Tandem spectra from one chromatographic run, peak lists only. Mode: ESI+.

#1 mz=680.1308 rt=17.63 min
{184.1177, 5%}
{238.2631, 4%}
{377.7858, 5%}
{420.2595, 5%}
{451.4211, 5%}
{479.2786, 17%}
{490.1737, 5%}
{496.5306, 4%}
{511.2809, 4%}
{518.2214, 17%}
{544.3234, 9%}
{549.5250, 6%}
{557.2208, 5%}
{569.4028, 5%}
{572.3355, 4%}
{577.2310, 9%}
{581.6758, 4%}
{591.3691, 8%}
{594.5289, 7%}
{595.2102, 5%}
{601.5169, 6%}
{604.8906, 4%}
{612.4205, 7%}
{617.7451, 4%}
{619.9685, 6%}
{620.9457, 15%}
{624.2250, 6%}
{635.9178, 5%}
{636.5613, 5%}
{639.5527, 4%}
{644.1878, 5%}
{648.5548, 7%}
{661.6904, 24%}
{662.5444, 100%}
{663.4280, 11%}
{671.3419, 15%}

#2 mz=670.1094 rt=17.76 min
{262.0262, 15%}
{262.9882, 15%}
{329.2242, 24%}
{365.3518, 17%}
{367.2726, 17%}
{371.2036, 15%}
{387.4397, 15%}
{430.3465, 17%}
{478.2414, 17%}
{498.3924, 14%}
{507.3707, 17%}
{517.0016, 32%}
{524.3129, 19%}
{537.5591, 16%}
{561.0457, 23%}
{566.7170, 29%}
{571.6891, 18%}
{581.3549, 39%}
{583.0062, 20%}
{584.4396, 26%}
{585.1993, 23%}
{595.3868, 18%}
{597.5934, 54%}
{607.4473, 29%}
{610.3187, 46%}
{611.4054, 48%}
{613.4233, 13%}
{623.3406, 46%}
{626.0965, 19%}
{633.6091, 16%}
{634.3450, 33%}
{640.0173, 36%}
{643.8068, 34%}
{651.4892, 100%}
{652.2654, 76%}
{660.7673, 18%}

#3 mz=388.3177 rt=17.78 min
{95.9852, 3%}
{130.1367, 4%}
{133.0859, 6%}
{265.9357, 4%}
{267.0842, 5%}
{269.2473, 100%}
{328.2078, 8%}
{349.3200, 3%}
{388.3129, 7%}

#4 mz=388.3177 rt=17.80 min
{130.0441, 3%}
{149.8383, 3%}
{171.1113, 5%}
{199.0357, 8%}
{224.1891, 3%}
{226.1739, 9%}
{236.9969, 4%}
{244.0837, 6%}
{255.9488, 6%}
{260.1312, 5%}
{269.2048, 100%}
{271.0215, 8%}
{277.9168, 3%}
{285.2355, 17%}
{290.1304, 2%}
{291.1804, 3%}
{326.2733, 5%}
{329.9897, 5%}
{331.1437, 3%}
{333.2051, 6%}
{339.1466, 3%}
{344.2607, 13%}
{345.9624, 7%}
{352.2811, 5%}
{361.0573, 5%}
{370.2823, 44%}
{371.2483, 75%}

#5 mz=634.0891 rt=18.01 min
{151.0973, 12%}
{167.8570, 13%}
{170.0094, 100%}
{223.1372, 9%}
{226.9216, 5%}
{265.2934, 65%}
{266.1630, 9%}
{267.2602, 13%}
{275.2552, 5%}
{277.1796, 10%}
{291.2206, 7%}
{295.3482, 19%}
{321.3404, 30%}
{331.2727, 6%}
{346.0498, 13%}
{353.0818, 6%}
{381.4324, 7%}
{405.9591, 17%}
{427.3608, 12%}
{436.1853, 13%}
{478.4590, 10%}
{533.8348, 9%}
{534.4683, 8%}
{545.0268, 13%}
{546.2292, 9%}
{548.9415, 20%}
{553.9255, 7%}
{559.6460, 17%}
{561.4388, 7%}
{573.5200, 26%}
{574.2196, 41%}
{591.6382, 7%}
{597.7216, 6%}
{615.5743, 12%}
{616.4945, 50%}
{617.2246, 7%}

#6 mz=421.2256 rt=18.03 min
{114.1351, 3%}
{123.0768, 4%}
{133.0809, 5%}
{155.0192, 17%}
{170.9789, 3%}
{185.0664, 3%}
{227.0094, 5%}
{239.1208, 12%}
{267.2150, 12%}
{273.2458, 3%}
{289.1331, 3%}
{293.8020, 3%}
{307.0763, 5%}
{321.2165, 4%}
{325.1392, 5%}
{332.3332, 3%}
{333.1524, 11%}
{347.3342, 12%}
{361.2727, 10%}
{362.2574, 4%}
{363.2958, 8%}
{365.1182, 17%}
{367.4192, 4%}
{373.2835, 3%}
{375.3372, 16%}
{376.3265, 4%}
{377.2014, 12%}
{379.1076, 5%}
{380.0394, 6%}
{385.2596, 16%}
{388.3900, 7%}
{389.3326, 100%}
{390.7719, 9%}
{392.2400, 5%}
{403.2697, 93%}
{412.4373, 3%}

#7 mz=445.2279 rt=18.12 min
{91.0544, 1%}
{105.0336, 1%}
{109.0414, 40%}
{110.0712, 3%}
{117.0702, 2%}
{149.0367, 5%}
{155.0021, 11%}
{161.0962, 8%}
{163.0155, 2%}
{171.9931, 4%}
{173.0012, 2%}
{175.0882, 24%}
{193.0993, 2%}
{207.0564, 2%}
{215.0826, 1%}
{217.9982, 5%}
{225.0673, 31%}
{233.1084, 1%}
{239.0595, 54%}
{251.1192, 2%}
{281.1294, 5%}
{337.1923, 9%}
{341.0182, 2%}
{357.0132, 2%}
{359.0286, 5%}
{445.2269, 100%}

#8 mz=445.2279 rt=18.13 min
{109.0486, 7%}
{155.0917, 4%}
{161.1287, 4%}
{163.1097, 3%}
{173.0297, 8%}
{175.1114, 9%}
{225.0548, 27%}
{239.0374, 100%}
{240.1116, 4%}
{281.1900, 6%}
{283.1626, 3%}
{307.1604, 3%}
{309.1118, 4%}
{311.2197, 3%}
{325.2323, 10%}
{333.1427, 3%}
{335.2754, 10%}
{337.2684, 25%}
{341.0428, 18%}
{357.1423, 3%}
{387.3672, 5%}
{389.2537, 26%}
{403.3304, 3%}
{409.7263, 5%}
{427.2591, 45%}
{428.1660, 13%}
{429.1731, 17%}

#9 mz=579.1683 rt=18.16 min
{215.1974, 2%}
{217.0873, 10%}
{223.0959, 2%}
{271.1450, 3%}
{279.0655, 8%}
{308.9579, 6%}
{310.9949, 3%}
{326.9844, 7%}
{335.1644, 12%}
{342.8985, 2%}
{351.2424, 3%}
{372.9616, 9%}
{385.1541, 5%}
{391.0164, 53%}
{408.9677, 3%}
{433.2086, 4%}
{441.4047, 23%}
{449.2609, 2%}
{465.1960, 62%}
{467.0544, 37%}
{518.3254, 6%}
{519.4003, 14%}
{520.3332, 4%}
{521.3006, 19%}
{522.4786, 4%}
{523.1174, 100%}
{524.2589, 7%}
{543.2686, 4%}
{547.5848, 3%}
{549.1847, 39%}
{560.3792, 8%}
{561.4027, 22%}
{562.3441, 4%}
{563.1763, 7%}
{569.9320, 2%}
{570.9854, 2%}

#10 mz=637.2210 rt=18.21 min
{113.0600, 11%}
{184.0730, 6%}
{290.7866, 2%}
{337.0238, 6%}
{393.0855, 13%}
{403.7527, 2%}
{449.2795, 2%}
{463.3017, 3%}
{469.1218, 4%}
{491.3376, 4%}
{525.1798, 36%}
{581.2426, 100%}

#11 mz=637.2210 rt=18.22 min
{335.1919, 3%}
{393.1712, 2%}
{437.2053, 3%}
{441.1383, 3%}
{463.4302, 10%}
{491.2803, 8%}
{513.5223, 3%}
{576.7501, 2%}
{577.3749, 9%}
{581.3156, 100%}
{582.3197, 4%}
{593.3837, 3%}
{600.3449, 3%}
{602.4423, 2%}
{618.7529, 5%}
{619.4793, 12%}
{628.5519, 4%}

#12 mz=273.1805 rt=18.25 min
{116.9680, 15%}
{147.1171, 1%}
{158.8887, 1%}
{170.9085, 1%}
{217.1242, 1%}
{255.0040, 1%}
{255.1737, 5%}
{255.2112, 1%}
{273.1804, 100%}

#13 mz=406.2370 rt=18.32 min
{135.1331, 2%}
{136.9072, 16%}
{160.9400, 4%}
{161.9813, 33%}
{178.0221, 100%}
{179.1125, 3%}
{193.1972, 2%}
{222.0803, 4%}
{252.1996, 6%}
{260.3237, 2%}
{262.1913, 8%}
{288.0965, 9%}
{302.1844, 4%}
{326.0950, 4%}
{333.2468, 4%}
{346.1304, 3%}
{346.9995, 3%}
{350.1441, 10%}
{351.0132, 6%}
{358.3353, 2%}
{364.0933, 6%}
{365.0521, 43%}
{366.2535, 2%}
{374.3321, 9%}
{378.1885, 8%}
{382.9970, 3%}
{388.3997, 21%}
{397.2773, 5%}
{398.4305, 5%}
{399.1384, 8%}

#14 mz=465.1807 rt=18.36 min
{184.1384, 3%}
{237.0626, 3%}
{259.0144, 3%}
{310.3418, 4%}
{331.0950, 6%}
{369.3174, 2%}
{377.0840, 3%}
{387.1633, 67%}
{408.1459, 3%}
{409.1131, 72%}
{433.1523, 100%}
{434.1707, 4%}
{446.3859, 14%}
{447.3348, 17%}
{448.2265, 7%}

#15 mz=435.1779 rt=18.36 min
{98.9843, 21%}
{117.0101, 6%}
{147.0206, 3%}
{165.0310, 14%}
{183.0416, 25%}
{207.9758, 5%}
{208.9836, 4%}
{223.9780, 8%}
{224.9787, 100%}
{229.0023, 26%}
{433.1617, 4%}
{435.1775, 8%}

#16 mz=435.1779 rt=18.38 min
{165.0724, 4%}
{183.0034, 12%}
{207.1262, 2%}
{211.0050, 3%}
{228.9610, 100%}
{320.9495, 6%}
{322.8549, 26%}
{323.8935, 4%}
{324.9018, 9%}
{379.1072, 69%}
{399.3474, 3%}
{415.2450, 3%}
{417.2809, 13%}
{432.3757, 2%}
{433.1654, 28%}

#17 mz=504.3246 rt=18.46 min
{250.3061, 5%}
{363.2997, 11%}
{436.2222, 4%}
{443.1219, 4%}
{445.3409, 7%}
{461.3696, 3%}
{486.3740, 35%}
{487.3238, 100%}
{504.3211, 59%}

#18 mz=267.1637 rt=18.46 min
{95.0860, 1%}
{98.9843, 2%}
{109.1011, 1%}
{169.0852, 1%}
{179.0353, 1%}
{224.9788, 32%}
{227.9254, 9%}
{237.9210, 2%}
{249.2208, 1%}
{267.1630, 100%}

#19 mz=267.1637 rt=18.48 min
{69.0823, 4%}
{95.1080, 2%}
{97.1008, 3%}
{110.9487, 7%}
{121.0746, 8%}
{123.1323, 8%}
{133.0164, 4%}
{135.0130, 2%}
{141.1306, 5%}
{155.1481, 4%}
{157.1299, 4%}
{163.1353, 3%}
{166.1106, 5%}
{167.1754, 11%}
{169.1761, 10%}
{179.0422, 5%}
{183.1819, 7%}
{185.1070, 6%}
{189.1068, 2%}
{193.1114, 12%}
{207.2589, 2%}
{209.1758, 4%}
{211.1280, 16%}
{213.1032, 3%}
{221.1486, 38%}
{223.1223, 12%}
{225.0868, 21%}
{231.2878, 8%}
{239.1184, 7%}
{248.3072, 2%}
{249.1562, 100%}
{250.1454, 15%}
{265.1418, 4%}

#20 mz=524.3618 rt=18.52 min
{183.9953, 16%}
{185.0473, 5%}
{185.9692, 5%}
{273.1375, 5%}
{274.1853, 5%}
{331.2421, 4%}
{339.3041, 2%}
{463.2287, 12%}
{473.4461, 3%}
{504.3710, 4%}
{506.3348, 100%}
{507.4170, 14%}

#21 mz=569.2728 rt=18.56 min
{200.0502, 3%}
{267.1517, 4%}
{312.8046, 2%}
{327.2373, 3%}
{339.2723, 5%}
{341.1541, 7%}
{342.2159, 3%}
{351.3350, 3%}
{369.2482, 2%}
{375.2665, 12%}
{376.4021, 5%}
{381.0411, 2%}
{387.3421, 3%}
{397.4427, 7%}
{401.2697, 2%}
{411.3465, 3%}
{439.3430, 3%}
{455.3758, 2%}
{467.2214, 2%}
{482.1893, 2%}
{490.4757, 2%}
{509.1998, 30%}
{510.2249, 9%}
{511.3347, 75%}
{513.1321, 11%}
{517.3367, 4%}
{518.3836, 3%}
{523.5201, 3%}
{525.3397, 3%}
{533.3401, 9%}
{534.3424, 2%}
{537.3646, 4%}
{540.4111, 3%}
{551.3281, 100%}
{552.5568, 60%}
{560.7529, 11%}

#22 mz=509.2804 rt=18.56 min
{147.1167, 1%}
{155.0103, 1%}
{159.0804, 8%}
{175.0152, 1%}
{184.0731, 47%}
{223.0515, 21%}
{227.9256, 1%}
{241.0623, 9%}
{321.0288, 6%}
{397.0595, 10%}
{453.1225, 10%}
{453.2158, 3%}
{509.2780, 100%}

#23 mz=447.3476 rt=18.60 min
{141.0197, 8%}
{161.0840, 4%}
{174.9761, 7%}
{219.9864, 2%}
{231.0241, 25%}
{239.0628, 4%}
{253.0953, 3%}
{259.1938, 2%}
{287.1445, 4%}
{289.1634, 16%}
{307.2919, 3%}
{309.3117, 2%}
{327.2350, 2%}
{335.2338, 3%}
{386.9961, 3%}
{389.2687, 3%}
{391.1075, 100%}
{392.2262, 2%}
{403.9477, 3%}
{405.1616, 3%}
{411.2831, 2%}
{428.4267, 2%}
{429.4279, 17%}
{430.3229, 3%}
{431.1335, 2%}

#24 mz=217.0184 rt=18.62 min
{107.0125, 2%}
{111.0900, 3%}
{114.0810, 2%}
{129.1238, 3%}
{129.9135, 4%}
{147.1874, 3%}
{155.0320, 45%}
{157.1122, 100%}
{158.1980, 15%}
{161.1370, 12%}
{171.1562, 3%}
{173.0872, 48%}
{175.8409, 12%}
{185.1927, 12%}
{198.1763, 5%}
{199.1057, 55%}
{200.0724, 9%}

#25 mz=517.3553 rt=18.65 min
{95.0845, 2%}
{104.1075, 4%}
{104.9117, 2%}
{123.0863, 2%}
{164.9578, 10%}
{181.9568, 2%}
{184.0737, 17%}
{203.8074, 2%}
{281.1227, 2%}
{285.1747, 3%}
{387.4526, 2%}
{459.0846, 11%}
{475.1409, 5%}
{477.0940, 9%}
{517.3541, 100%}

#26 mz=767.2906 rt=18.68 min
{273.1800, 4%}
{359.0465, 3%}
{399.0781, 48%}
{415.1091, 20%}
{417.0889, 6%}
{433.1199, 100%}
{767.2897, 76%}

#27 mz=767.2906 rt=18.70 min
{399.0680, 11%}
{415.0914, 39%}
{433.1130, 1%}
{767.2974, 100%}

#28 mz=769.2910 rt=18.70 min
{361.0428, 3%}
{399.0778, 6%}
{400.0815, 4%}
{401.0757, 48%}
{415.1096, 2%}
{417.1075, 19%}
{419.0861, 6%}
{433.1197, 14%}
{434.1231, 9%}
{435.1175, 100%}
{563.1384, 2%}
{769.2896, 98%}

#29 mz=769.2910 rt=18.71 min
{399.0560, 1%}
{400.1286, 1%}
{401.0835, 11%}
{415.1099, 4%}
{416.1350, 4%}
{417.1240, 37%}
{435.1797, 1%}
{563.1497, 10%}
{621.3074, 8%}
{709.6868, 1%}
{710.5941, 1%}
{769.2988, 100%}

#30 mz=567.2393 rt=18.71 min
{184.0729, 2%}
{267.1644, 5%}
{277.1838, 11%}
{285.1738, 13%}
{295.1945, 13%}
{308.2285, 7%}
{338.2369, 3%}
{509.2784, 100%}

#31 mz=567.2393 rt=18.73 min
{509.2846, 100%}
{531.2130, 2%}
{548.5359, 2%}
{549.3159, 8%}

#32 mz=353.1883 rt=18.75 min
{83.0589, 100%}
{151.0945, 4%}
{158.9510, 88%}
{195.2054, 4%}
{211.0420, 30%}
{215.0287, 71%}
{223.0588, 5%}
{227.1297, 2%}
{233.1055, 3%}
{237.0152, 2%}
{250.1940, 4%}
{251.2595, 2%}
{254.7507, 2%}
{265.1807, 3%}
{266.2150, 3%}
{267.1152, 3%}
{273.1337, 3%}
{275.1255, 4%}
{281.2783, 11%}
{282.2891, 2%}
{283.2270, 4%}
{293.1718, 16%}
{294.2354, 3%}
{295.0283, 2%}
{297.1598, 56%}
{307.2055, 4%}
{311.3302, 3%}
{312.2673, 5%}
{319.9608, 3%}
{323.3023, 8%}
{335.3499, 26%}
{336.3047, 9%}

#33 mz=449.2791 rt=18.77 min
{147.0503, 3%}
{193.1217, 4%}
{221.0767, 8%}
{229.1368, 4%}
{242.9542, 100%}
{249.0225, 3%}
{255.1702, 21%}
{273.2506, 3%}
{281.3312, 4%}
{288.1906, 3%}
{313.1781, 2%}
{347.1979, 3%}
{349.3938, 5%}
{365.1147, 5%}
{371.0509, 4%}
{374.4590, 3%}
{378.2050, 5%}
{385.4096, 5%}
{387.4503, 6%}
{389.2238, 13%}
{390.2834, 3%}
{391.1613, 14%}
{393.1120, 59%}
{394.2213, 5%}
{401.3776, 2%}
{402.1447, 5%}
{404.2221, 4%}
{405.2971, 4%}
{407.3020, 28%}
{413.3549, 4%}
{417.1952, 27%}
{418.2140, 3%}
{421.2287, 5%}
{431.4000, 43%}
{432.3766, 10%}
{433.3608, 7%}

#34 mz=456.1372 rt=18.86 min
{415.0875, 100%}
{416.0242, 5%}
{433.0719, 8%}

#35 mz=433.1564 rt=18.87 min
{159.1269, 2%}
{215.0974, 10%}
{223.0362, 8%}
{244.9699, 12%}
{271.1752, 6%}
{279.0945, 27%}
{295.1872, 3%}
{320.9904, 32%}
{335.1458, 31%}
{377.1058, 100%}
{415.3597, 4%}
{431.2200, 4%}

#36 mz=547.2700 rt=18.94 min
{134.9954, 5%}
{169.0920, 5%}
{235.1998, 8%}
{256.2119, 4%}
{276.9290, 4%}
{286.0856, 6%}
{291.2146, 4%}
{304.7494, 6%}
{315.1950, 10%}
{373.2713, 16%}
{385.1729, 12%}
{402.2469, 8%}
{403.3362, 6%}
{406.3054, 9%}
{427.2717, 8%}
{433.2699, 8%}
{438.8352, 11%}
{451.2619, 6%}
{474.1075, 5%}
{479.1760, 7%}
{485.4774, 5%}
{486.2285, 5%}
{487.3961, 21%}
{488.4475, 45%}
{489.2725, 9%}
{490.5209, 30%}
{491.2383, 100%}
{502.8302, 11%}
{506.4108, 12%}
{517.4196, 5%}
{529.4091, 68%}
{530.2719, 78%}
{531.2266, 7%}
{532.1034, 12%}
{537.8618, 33%}
{539.1014, 15%}

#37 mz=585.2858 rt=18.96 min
{201.9853, 9%}
{215.8833, 4%}
{283.2867, 4%}
{303.0574, 4%}
{309.1310, 8%}
{315.1400, 4%}
{354.3750, 5%}
{356.1725, 100%}
{357.0902, 39%}
{360.1863, 4%}
{391.3519, 4%}
{440.3878, 5%}
{471.2135, 6%}
{483.1335, 6%}
{490.1535, 8%}
{492.4868, 5%}
{498.3208, 5%}
{502.5218, 4%}
{515.3289, 4%}
{523.3225, 6%}
{524.2957, 8%}
{525.3438, 20%}
{527.3038, 20%}
{528.1744, 5%}
{529.2672, 9%}
{536.0480, 4%}
{540.2467, 14%}
{541.2644, 9%}
{543.3306, 8%}
{550.3564, 10%}
{554.5696, 4%}
{555.3956, 5%}
{566.4277, 16%}
{567.4022, 72%}
{568.4755, 38%}
{576.3946, 6%}

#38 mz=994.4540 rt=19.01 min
{344.9511, 9%}
{377.4326, 10%}
{417.0952, 9%}
{474.1279, 14%}
{485.2055, 11%}
{496.4309, 9%}
{506.2474, 21%}
{586.0840, 100%}
{594.5920, 13%}
{642.2091, 46%}
{651.4882, 12%}
{663.4060, 10%}
{683.3231, 13%}
{723.1545, 16%}
{743.1846, 10%}
{765.6052, 16%}
{766.6064, 14%}
{799.8055, 16%}
{813.6339, 10%}
{822.3921, 9%}
{830.2155, 10%}
{835.1195, 10%}
{846.7710, 9%}
{871.6115, 11%}
{896.5562, 9%}
{907.0137, 13%}
{909.5559, 18%}
{935.6143, 26%}
{938.3984, 18%}
{950.7911, 13%}
{957.3751, 28%}
{958.7699, 13%}
{959.7102, 28%}
{976.5392, 12%}
{978.3806, 10%}
{982.5703, 9%}

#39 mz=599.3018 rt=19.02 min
{164.1043, 24%}
{199.1264, 18%}
{272.3059, 16%}
{273.1254, 61%}
{278.2932, 14%}
{283.2815, 27%}
{286.9301, 35%}
{297.1926, 23%}
{309.0808, 12%}
{349.2200, 13%}
{350.3275, 24%}
{353.1775, 13%}
{371.4226, 20%}
{401.4814, 12%}
{426.1863, 16%}
{453.0661, 25%}
{467.4652, 27%}
{470.2300, 24%}
{500.2103, 26%}
{505.4695, 18%}
{523.2407, 25%}
{524.5584, 14%}
{525.5654, 19%}
{539.4324, 52%}
{541.2160, 100%}
{543.1731, 22%}
{553.5532, 24%}
{555.4822, 21%}
{556.1779, 17%}
{562.8966, 27%}
{563.5371, 20%}
{564.6744, 17%}
{580.6970, 39%}
{581.5316, 99%}
{582.5096, 13%}
{590.5665, 43%}

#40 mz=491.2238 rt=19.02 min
{117.0099, 3%}
{133.9968, 1%}
{147.0214, 2%}
{147.9635, 1%}
{165.0316, 2%}
{184.0733, 6%}
{208.8868, 1%}
{263.0192, 4%}
{265.1008, 1%}
{317.8380, 1%}
{321.0285, 6%}
{322.0328, 8%}
{323.0349, 8%}
{327.2447, 1%}
{348.0827, 2%}
{349.0900, 1%}
{368.1819, 1%}
{377.0910, 3%}
{378.0945, 21%}
{379.0968, 33%}
{434.1571, 11%}
{435.1593, 40%}
{491.2217, 100%}

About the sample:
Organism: Homo sapiens
Acquired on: LTQ Orbitrap Velos
Treatment: mock infection
Strain: Calu-3
Extract: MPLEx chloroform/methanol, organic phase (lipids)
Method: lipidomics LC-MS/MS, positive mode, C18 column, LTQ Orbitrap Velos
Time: 12 h
Material: cultured lung cells, lipid extract
Dataset: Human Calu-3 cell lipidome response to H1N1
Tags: omics, lipidomics, H7N9
MassIVE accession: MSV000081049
